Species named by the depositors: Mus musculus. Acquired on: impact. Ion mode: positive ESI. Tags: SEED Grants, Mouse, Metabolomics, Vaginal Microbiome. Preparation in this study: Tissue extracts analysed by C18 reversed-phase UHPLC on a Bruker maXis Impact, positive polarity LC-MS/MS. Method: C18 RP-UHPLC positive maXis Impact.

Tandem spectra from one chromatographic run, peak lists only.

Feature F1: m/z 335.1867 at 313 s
335.186 100
317.212 2
121.102 2
333.173 2
333.210 2
109.102 2
125.099 2
263.084 2
81.071 1
245.069 1
97.101 1
173.121 1
107.084 1
147.117 1

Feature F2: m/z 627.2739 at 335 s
627.274 100
624.038 48
439.168 43
227.129 35
457.179 34
453.184 27
625.325 24
213.114 23
263.083 21
624.316 15
471.196 12
440.171 9
458.181 9
625.043 9

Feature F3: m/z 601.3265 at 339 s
598.333 100
227.130 43
599.334 34
413.221 23
189.114 19
123.082 14
397.225 13
410.227 13
583.315 12
125.097 11
153.092 8
409.224 8
228.133 8
438.222 8

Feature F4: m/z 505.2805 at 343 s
503.357 100
503.303 37
317.175 35
505.283 28
318.178 8
502.345 5
502.288 3
125.099 3
261.112 2
153.092 2
319.183 2
503.198 2
145.101 2

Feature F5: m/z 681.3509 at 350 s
679.463 100
681.352 39
679.370 17
365.234 14
367.213 13
381.133 9
321.207 8
335.222 7
678.440 7
397.220 5
493.245 5
366.235 4
227.129 4
369.193 4

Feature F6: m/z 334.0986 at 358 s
149.061 100
105.034 43
215.024 14
150.064 11
197.014 11
179.003 6
106.037 3
160.993 3
285.067 2

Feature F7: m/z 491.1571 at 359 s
334.099 100
149.061 64
105.034 42
475.109 32
371.083 13
335.102 11
215.025 11
389.093 10
476.113 10
285.067 10
197.014 7
150.064 7
267.056 7
345.067 4

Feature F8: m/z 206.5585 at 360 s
197.013 100
105.035 89
179.004 38
77.040 24
95.050 18
160.994 17
150.984 10
106.039 8
199.050 7
165.023 7
117.004 7
180.007 6
96.053 6
173.049 6

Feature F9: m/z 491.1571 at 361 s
334.099 100
149.060 86
105.034 60
475.108 33
373.228 25
489.286 17
371.084 17
215.025 15
326.168 13
389.093 13
335.173 13
355.218 13
150.064 12
476.111 11

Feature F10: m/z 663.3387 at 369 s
663.338 100
337.238 22
299.258 18
661.387 18
475.233 15
349.199 14
249.110 13
281.247 13
339.253 12
337.106 12
373.229 9
660.385 8
437.220 7
351.217 7

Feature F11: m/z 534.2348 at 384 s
149.060 100
531.364 18
105.034 11
532.363 9
531.302 9
150.064 9
193.087 7
227.130 5
113.059 5
347.112 4
351.146 4
189.112 4
343.217 4
125.097 3

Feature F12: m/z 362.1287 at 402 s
105.034 100
163.076 86
215.023 14
164.079 10
197.013 10
106.037 9
179.002 5
243.101 5
160.992 3
95.049 2

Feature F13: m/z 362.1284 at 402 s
105.034 100
163.076 83
215.023 13
164.079 9
197.013 8
106.037 7
243.100 6
179.002 5
95.049 2
160.991 2

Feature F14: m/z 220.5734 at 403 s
105.033 100
215.023 84
197.013 65
179.002 37
95.049 15
160.991 14
150.985 11
77.039 10
198.017 5
170.991 5
199.043 5
153.991 5
163.074 5
165.993 4

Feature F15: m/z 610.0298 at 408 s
610.029 100
317.210 13
608.357 12
608.022 11
133.087 7
89.061 6
606.432 6
177.113 5
607.431 5
407.208 4
451.231 4
144.079 4
495.260 3
247.208 3

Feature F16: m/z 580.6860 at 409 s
580.685 100
578.680 15
579.012 13
578.376 10
133.089 7
578.876 6
89.061 5
177.116 5
407.211 5
451.239 5
144.080 4
247.211 4
495.265 4
121.067 3

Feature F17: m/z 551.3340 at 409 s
551.333 100
549.329 24
549.660 15
133.088 10
89.061 6
407.214 5
451.238 5
177.115 5
247.210 4
121.068 4
495.266 4
548.381 3
144.080 3
291.237 2

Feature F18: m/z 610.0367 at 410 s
610.037 100
606.439 27
607.439 23
608.368 11
608.029 9
133.088 7
607.358 7
317.214 6
247.210 5
89.062 5
451.236 5
407.210 4
166.093 4
608.442 4

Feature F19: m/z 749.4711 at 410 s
749.469 100
133.089 6
247.213 3
177.118 3
89.062 3
291.240 2
746.968 2
144.081 2
746.460 2
451.242 2
747.480 2
166.095 2
495.270 1
407.214 1

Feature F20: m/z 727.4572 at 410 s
727.456 100
133.090 6
247.213 3
177.117 3
291.240 2
89.062 2
144.081 2
724.954 2
724.447 2
166.096 2
725.459 2
451.244 1
407.216 1
495.269 1

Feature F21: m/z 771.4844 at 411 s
771.483 100
133.089 6
247.212 3
177.117 3
291.240 3
89.062 3
768.991 2
166.096 2
768.471 2
769.499 2
144.081 2
451.243 2
407.215 1
188.107 1

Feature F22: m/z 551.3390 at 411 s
551.340 100
549.334 21
549.666 14
193.128 12
133.090 12
89.062 7
177.117 6
407.216 5
121.068 5
247.212 4
548.379 4
451.242 4
144.082 4
548.347 4

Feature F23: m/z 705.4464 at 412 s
705.446 100
133.090 4
247.214 3
89.063 2
702.437 2
177.118 2
291.242 2
702.941 2
144.082 1
451.246 1
166.096 1
703.450 1
121.069 1
407.217 1

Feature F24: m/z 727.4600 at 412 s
727.459 100
133.090 4
247.214 2
177.119 2
89.063 2
724.451 2
291.242 2
724.956 2
451.246 1
144.082 1
407.217 1
725.461 1
166.096 1
495.272 1

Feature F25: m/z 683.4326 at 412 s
683.431 100
133.090 4
247.214 2
680.422 2
89.063 2
177.119 2
680.927 2
291.241 2
144.082 1
451.244 1
681.433 1
121.068 1
407.215 1
166.096 1

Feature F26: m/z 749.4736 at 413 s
749.473 100
133.090 4
89.063 3
247.214 3
177.118 2
291.241 2
746.462 2
144.082 2
746.973 2
747.482 2
451.247 2
407.217 1
188.111 1
495.272 1

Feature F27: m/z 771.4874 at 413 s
771.486 100
133.090 5
177.118 4
247.214 3
89.062 3
166.095 3
144.082 3
291.241 2
769.498 2
769.001 2
595.376 2
407.217 2
768.474 2
705.448 2

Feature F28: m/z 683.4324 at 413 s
683.432 100
133.090 4
247.213 2
89.063 2
680.423 2
177.118 2
680.926 2
291.241 1
144.082 1
121.069 1
166.096 1
451.244 1
407.217 1
681.429 1

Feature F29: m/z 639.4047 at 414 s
639.404 100
636.395 3
133.090 3
247.214 2
637.384 2
636.898 2
89.063 2
177.118 2
291.242 1
121.068 1
451.245 1
407.218 1
144.082 1
166.096 1

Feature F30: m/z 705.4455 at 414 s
705.445 100
133.090 4
247.213 2
702.439 2
89.063 2
144.081 2
166.096 2
702.944 2
291.243 2
703.451 2
177.119 2
407.217 1
451.246 1
121.068 1

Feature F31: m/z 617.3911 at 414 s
617.390 100
540.023 4
133.090 3
614.381 3
247.214 2
89.063 2
614.882 2
121.069 1
177.119 1
558.031 1
291.242 1
615.386 1
478.005 1
451.245 1

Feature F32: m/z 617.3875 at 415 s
617.387 100
540.021 5
614.377 3
133.090 3
614.882 2
247.213 2
478.003 2
558.030 2
177.117 2
89.062 2
144.081 1
615.382 1
291.240 1
476.009 1

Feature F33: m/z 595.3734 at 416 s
595.374 100
592.365 4
133.090 3
89.063 2
247.212 2
592.866 2
593.372 2
177.117 1
451.242 1
144.081 1
121.068 1
291.240 1
407.215 1
147.085 1

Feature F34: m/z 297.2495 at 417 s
169.126 100
95.088 46
155.147 27
81.072 26
109.104 23
135.121 16
170.130 11
93.072 10
107.088 9
127.114 9
121.104 9
153.131 8
79.056 8
119.088 7

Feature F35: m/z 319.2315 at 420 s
319.232 100
317.209 10
119.088 5
233.074 4

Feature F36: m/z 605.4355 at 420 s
605.436 100
603.382 2
319.232 1
307.231 1
133.089 1
602.221 1
602.363 1

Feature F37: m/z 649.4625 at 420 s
649.463 100
647.415 3
646.406 1
351.258 1
369.181 1
646.908 1
133.089 1
371.182 1

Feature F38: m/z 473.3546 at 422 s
473.355 100
427.330 1
471.307 1
381.321 1
133.088 1

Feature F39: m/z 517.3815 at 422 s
517.382 100
515.332 1
515.372 1
133.089 1
89.062 1

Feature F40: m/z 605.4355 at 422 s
605.436 100
602.220 5
603.384 3
602.376 2
603.223 2
602.876 1
133.089 1
319.232 1
89.062 1
177.116 1
575.333 1

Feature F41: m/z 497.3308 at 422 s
497.331 100
495.322 6
494.326 5
89.062 4
494.825 4
133.089 4
241.223 3
477.307 2
177.117 2
478.314 1
85.104 1
144.081 1
242.226 1
113.135 1

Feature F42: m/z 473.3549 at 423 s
473.356 100
471.306 1
427.331 1
133.088 1
381.323 1
89.061 1

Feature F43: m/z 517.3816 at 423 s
517.383 100
515.333 2
515.369 1
133.089 1
89.061 1
177.115 1
227.135 1

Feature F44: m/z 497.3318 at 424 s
497.333 100
494.324 4
495.327 4
494.826 3
133.088 3
89.062 2
241.224 2
177.116 2
85.103 1
144.081 1
477.312 1
319.141 1
166.094 1
333.194 1

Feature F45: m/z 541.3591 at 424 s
541.359 100
538.352 4
539.359 3
133.089 3
241.222 3
538.854 2
89.061 2
177.117 1
144.081 1
333.195 1

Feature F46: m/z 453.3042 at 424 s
453.304 100
450.296 12
450.798 7
451.311 6
89.062 5
133.090 4
241.223 3
251.085 2
177.117 2
436.351 2
296.267 2
277.105 2
275.118 2
85.103 1

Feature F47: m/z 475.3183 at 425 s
473.357 100
475.318 55
472.310 5
472.812 3

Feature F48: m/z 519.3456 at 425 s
519.345 100
517.383 80
516.338 4
516.837 3
133.088 2

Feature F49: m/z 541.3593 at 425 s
541.360 100
538.349 3
133.089 3
539.363 2
538.854 2
89.062 2
177.116 1
241.221 1
166.096 1
221.143 1
144.079 1
333.194 1
85.103 1
289.172 1

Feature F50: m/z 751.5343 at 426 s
751.536 100
749.518 7

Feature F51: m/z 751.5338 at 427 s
751.534 100
749.519 4

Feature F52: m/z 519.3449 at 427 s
519.345 100
517.382 21
516.337 3
516.838 2
133.089 2
89.062 2
177.116 1
144.079 1
333.196 1
419.235 1
166.094 1

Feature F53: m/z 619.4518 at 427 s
619.453 100
617.437 9
540.017 6
477.999 2
558.027 2
476.004 1
393.979 1
455.998 1
413.986 1
415.982 1
319.233 1

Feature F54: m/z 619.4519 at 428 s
619.453 100
617.437 7
540.018 4
477.999 2
558.027 2
476.004 1
393.979 1
415.980 1
455.997 1
413.987 1

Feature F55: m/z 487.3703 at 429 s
487.371 100
485.355 10

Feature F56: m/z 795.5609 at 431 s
795.561 100

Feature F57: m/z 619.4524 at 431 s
619.453 100
540.017 2
617.438 1
558.028 1
478.000 1

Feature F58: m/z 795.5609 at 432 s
795.561 100

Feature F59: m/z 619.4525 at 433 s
619.453 100
540.018 2
478.000 1
558.028 1
617.437 1

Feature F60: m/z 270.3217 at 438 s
270.322 100
85.104 15
158.155 8
183.084 6
71.087 6
163.027 5
251.084 4
207.058 4

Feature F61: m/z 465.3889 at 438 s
133.089 100
89.062 90
177.116 35
85.103 35
450.369 19
71.087 16
463.312 15
333.194 12
283.182 12
289.167 9
239.156 8
296.269 7
83.088 6
134.093 6

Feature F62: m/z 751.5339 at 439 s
751.535 100

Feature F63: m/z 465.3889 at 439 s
89.062 100
133.089 95
177.116 31
85.103 28
283.182 13
71.089 13
463.315 12
450.368 11
239.154 10
296.265 10
333.194 9
90.065 7
289.168 6
113.137 6

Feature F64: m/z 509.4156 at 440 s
133.089 100
89.062 80
177.116 40
85.103 21
71.087 11
333.195 10
327.210 9
134.093 8
183.214 7
283.182 7
507.344 5
90.065 5
377.222 5
87.047 5

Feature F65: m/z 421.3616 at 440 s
89.062 100
133.088 69
85.103 27
177.116 22
239.154 20
71.088 13
333.197 10
195.130 8
134.093 7
111.119 6
289.171 6
377.226 6
151.099 6
180.997 5

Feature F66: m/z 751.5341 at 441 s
751.534 100

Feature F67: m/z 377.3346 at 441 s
89.062 100
133.089 58
71.088 43
195.127 37
85.103 32
177.116 22
151.099 20
159.120 6
134.092 6
263.089 5
349.177 5

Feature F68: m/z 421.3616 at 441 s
180.994 100
152.998 41
89.062 31
162.983 28
133.089 27
199.004 16
85.103 12
134.987 10
177.118 6
239.153 6
71.087 5
151.100 5
237.057 5
181.996 4

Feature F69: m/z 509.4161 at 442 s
133.089 100
89.062 87
177.116 39
85.103 16
71.088 16
327.208 11
289.168 9
507.335 9
134.094 8
377.222 8
333.197 8
113.135 6
183.215 6
97.102 6

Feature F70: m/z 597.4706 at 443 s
133.089 100
89.062 68
177.116 43
183.215 17
85.103 14
117.094 8
134.093 7
384.257 7
71.088 7
531.399 7
127.151 7
221.144 6
415.264 6
87.047 6

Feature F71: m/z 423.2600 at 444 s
180.994 100
152.998 46
162.983 35
199.005 16
134.987 11
237.058 5
181.997 5

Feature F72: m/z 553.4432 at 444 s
133.089 100
89.062 73
177.116 36
340.227 18
85.103 17
183.215 10
71.088 9
551.350 8
134.092 7
127.152 7
371.234 6
340.730 6
113.135 5
221.144 5

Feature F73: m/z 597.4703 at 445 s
133.089 100
89.062 72
177.116 36
85.104 18
183.216 16
71.087 10
384.253 10
531.398 9
117.093 8
221.144 7
113.135 7
134.092 6
99.120 6
178.119 6

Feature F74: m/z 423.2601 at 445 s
180.994 100
152.998 50
162.983 35
199.005 16
134.987 12
89.062 5
181.997 5
237.058 5
133.089 4

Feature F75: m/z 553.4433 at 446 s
133.089 100
89.062 86
177.117 41
85.103 16
183.216 13
551.346 11
134.094 10
71.087 10
117.093 8
371.234 7
87.046 6
221.143 6
127.153 6
487.373 5

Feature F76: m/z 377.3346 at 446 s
89.062 100
133.088 73
195.128 42
85.103 36
71.087 17
151.100 14
177.115 11
90.065 10
134.092 7
107.073 6
159.121 5
99.121 5
105.074 4
86.107 4

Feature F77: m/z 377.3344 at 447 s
89.062 100
133.089 90
195.127 47
85.104 27
71.088 26
151.101 16
177.115 7
134.093 6
90.065 5
107.074 5
111.120 5
87.046 4
95.088 3
149.137 3

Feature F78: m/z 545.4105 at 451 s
545.411 100
487.370 2
543.396 2
488.374 1

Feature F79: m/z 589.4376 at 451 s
589.439 100
587.423 3
409.355 2
551.347 1
410.357 1
531.396 1
547.361 1

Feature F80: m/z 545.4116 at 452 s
545.413 100
543.396 3
487.368 1
543.343 1

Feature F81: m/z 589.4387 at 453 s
589.440 100
587.424 3
409.354 1
551.345 1

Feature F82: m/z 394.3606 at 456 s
195.127 100
89.061 86
133.088 74
177.115 25
85.102 20
71.087 16
175.019 12
196.133 10
151.105 10
95.087 8

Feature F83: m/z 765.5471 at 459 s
765.548 100
763.517 1
763.481 1
762.525 1

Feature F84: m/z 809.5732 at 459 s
809.573 100
807.552 1
184.078 1
807.501 1
806.555 1
806.482 1
355.285 1

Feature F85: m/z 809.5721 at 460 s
809.573 100
184.076 1
807.552 1
355.289 1
806.559 1
806.510 1
133.088 1
805.564 1

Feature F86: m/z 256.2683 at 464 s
256.268 100
88.078 10
102.094 9
116.109 5
200.204 2
74.062 2
186.191 1
158.158 1
144.142 1
121.105 1
109.103 1

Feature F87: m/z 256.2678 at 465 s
256.268 100
102.094 11
88.078 8
74.062 5
116.107 3
158.159 3

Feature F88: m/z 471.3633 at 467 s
453.343 100
383.338 31
454.348 31
425.348 25
469.354 22
384.339 14
367.309 7
455.346 6
468.328 6
423.340 5
435.331 5
143.074 5
97.067 4
426.351 4

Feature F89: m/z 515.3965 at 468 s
515.399 100
513.384 11
457.359 1
482.328 1
512.353 1
482.828 1
477.323 1

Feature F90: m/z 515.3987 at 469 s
515.398 100
513.381 11
482.321 1
512.357 1
319.233 1
215.195 1

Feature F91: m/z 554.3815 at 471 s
554.381 100
551.391 8
133.087 3
552.374 3
552.332 1
177.116 1
441.327 1
139.078 1
447.302 1
89.060 1
125.099 1
327.203 1
121.062 1
537.443 1
